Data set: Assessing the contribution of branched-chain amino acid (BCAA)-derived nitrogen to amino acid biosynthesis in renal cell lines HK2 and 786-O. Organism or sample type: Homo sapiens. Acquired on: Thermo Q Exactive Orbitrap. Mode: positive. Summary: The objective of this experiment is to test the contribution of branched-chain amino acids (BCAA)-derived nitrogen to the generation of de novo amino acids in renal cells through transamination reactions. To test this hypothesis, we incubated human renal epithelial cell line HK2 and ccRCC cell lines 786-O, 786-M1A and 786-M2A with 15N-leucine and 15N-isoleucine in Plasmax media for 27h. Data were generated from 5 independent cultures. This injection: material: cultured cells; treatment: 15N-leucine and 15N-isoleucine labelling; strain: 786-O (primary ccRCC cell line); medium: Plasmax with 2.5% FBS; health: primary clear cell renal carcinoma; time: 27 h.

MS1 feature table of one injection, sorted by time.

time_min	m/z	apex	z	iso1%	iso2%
6.13	311.126	4.0e5	-	-	-
6.13	208.117	3.2e5	-	-	-
6.15	214.011	8.3e5	-	-	-
6.15	116.061	8.2e5	-	-	-
6.15	145.097	4.1e5	-	-	-
6.15	286.108	2.8e5	-	-	-
6.15	405.034	2.6e5	-	-	-
6.15	276.155	2.5e5	-	-	-
6.15	88.112	2.5e5	-	-	-
6.15	344.034	2.5e5	-	-	-
6.15	161.092	2.4e5	-	-	-
6.17	116.066	3.2e6	-	-	-
6.17	116.054	4.7e5	-	-	-
6.17	260.160	3.3e5	-	-	-
6.17	205.081	2.8e5	-	-	-
6.19	285.111	2.9e6	1	8	7
6.19	354.201	1.3e6	-	-	-
6.19	309.147	1.0e6	1	12	-
6.19	337.169	5.5e5	-	-	-
6.19	244.094	5.1e5	-	-	-
6.19	288.191	3.1e5	-	-	-
6.21	117.077	4.7e5	-	-	-
6.21	114.128	2.4e5	-	-	-
6.25	83.060	2.6e6	-	-	-
6.25	258.217	1.3e6	-	-	-
6.25	116.080	1.0e6	-	-	-
6.25	442.070	7.5e5	-	-	-
6.25	250.050	3.4e5	-	-	-
6.25	101.060	2.7e5	-	-	-
6.27	116.058	3.2e6	-	-	-
6.27	90.091	3.1e6	1	5	-
6.27	161.128	1.5e6	1	8	-
6.27	116.106	1.1e6	-	-	-
6.27	253.115	3.9e5	-	-	-
6.27	170.165	2.6e5	-	-	-
6.27	212.119	2.4e5	-	-	-
6.30	116.077	1.5e6	-	-	-
6.30	116.036	1.5e6	-	-	-
6.30	231.133	1.5e6	1	18	-
6.32	138.052	8.8e5	-	-	-
6.32	328.154	4.1e5	-	-	-
6.32	232.130	3.4e5	-	-	-
6.34	301.223	2.1e6	1	17	-
6.34	344.211	2.0e6	-	-	-
6.34	194.048	1.2e6	-	-	-
6.34	175.144	7.6e5	-	-	-
6.34	203.186	5.2e5	-	-	-
6.36	150.112	4.8e5	-	-	-
6.36	328.161	4.7e5	-	-	-
6.36	156.101	4.7e5	-	-	-
6.36	98.984	4.4e5	-	-	-
6.36	141.138	4.1e5	-	-	-
6.36	196.080	3.5e5	-	-	-
6.36	98.060	2.7e5	-	-	-
6.36	355.205	2.6e5	-	-	-
6.38	116.037	1.5e6	-	-	-
6.38	155.154	7.0e5	-	-	-
6.38	136.021	6.7e5	-	-	-
6.38	116.085	6.3e5	-	-	-
6.38	162.076	5.9e5	-	-	-
6.38	158.094	3.0e5	-	-	-
6.40	116.076	1.6e6	-	-	-
6.40	199.155	6.5e5	-	-	-
6.40	160.034	6.0e5	-	-	-
6.40	224.112	3.3e5	-	-	-
6.40	197.164	3.2e5	-	-	-
6.40	80.948	2.9e5	-	-	-
6.40	142.097	2.9e5	-	-	-
6.40	129.612	2.8e5	-	-	-
6.42	116.082	2.0e6	-	-	-
6.42	113.101	6.4e5	-	-	-
6.42	98.984	5.9e5	-	-	-
6.42	152.070	3.9e5	-	-	-
6.42	280.186	3.9e5	-	-	-
6.44	158.100	2.7e5	-	-	-
6.44	116.047	2.6e5	-	-	-
6.46	113.103	8.9e5	-	-	-
6.46	187.107	3.6e5	-	-	-
6.46	349.188	3.3e5	-	-	-
6.46	276.195	3.1e5	-	-	-
6.46	206.102	2.8e5	-	-	-
6.48	231.181	3.7e5	-	-	-
6.50	113.119	6.7e5	-	-	-
6.50	345.214	5.3e5	-	-	-
6.50	274.158	4.5e5	-	-	-
6.50	200.172	3.9e5	-	-	-
6.50	212.105	2.4e5	-	-	-
6.52	143.067	1.1e6	-	-	-
6.52	284.098	6.2e5	-	-	-
6.52	113.112	5.1e5	-	-	-
6.52	113.141	3.9e5	-	-	-
6.52	140.010	3.6e5	-	-	-
6.52	263.180	3.1e5	-	-	-
6.52	136.062	3.0e5	-	-	-
6.52	113.098	2.8e5	-	-	-
6.52	156.984	2.6e5	-	-	-
6.52	468.388	2.5e5	-	-	-
6.54	83.060	3.2e6	-	-	-
6.54	164.598	6.1e5	-	-	-
6.54	104.107	3.9e5	-	-	-
